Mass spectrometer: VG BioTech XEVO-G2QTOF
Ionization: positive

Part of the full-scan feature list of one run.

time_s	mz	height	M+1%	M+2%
285	439.197	2.1e3	22	-
285	602.242	2.0e3	-	-
285	191.143	3.3e3	-	-
285	630.201	8.5e3	36	-
286	705.234	2.6e3	-	-
286	1104.409	2.2e3	56	26
288	648.213	3.7e5	33	13
288	1295.415	1.2e4	69	35
288	634.232	3.1e3	-	-
288	1298.419	1.7e3	-	-
289	663.257	3.9e3	-	-
289	662.254	1.2e4	-	-
289	1337.427	9.8e3	68	38
289	761.261	1.9e3	47	-
290	834.276	8.7e3	41	-
290	690.223	3.8e4	-	-
290	672.213	2.2e3	33	14
290	691.227	1.5e4	33	9
292	662.251	2.0e3	-	-
293	602.246	1.6e3	43	-
293	1295.418	1.8e3	-	-
293	648.212	1.7e5	34	14
293	631.203	1.8e3	53	-
293	777.255	1.7e4	43	15
293	630.201	4.3e3	-	-
294	511.196	2.4e3	-	-
294	1104.411	4.6e3	-	-
294	495.162	1.8e3	-	-
294	1105.418	2.1e3	-	-
295	359.279	1.7e3	-	-
295	1274.379	2.2e3	-	-
295	192.146	2.1e3	10	-
295	1275.384	1.7e3	-	-
296	439.196	1.0e4	-	-
296	457.207	8.9e3	23	7
296	421.186	4.5e3	27	-
296	209.154	2.8e3	-	-
296	133.101	3.4e3	-	-
296	440.200	2.5e3	19	-
296	1254.348	2.0e3	-	-
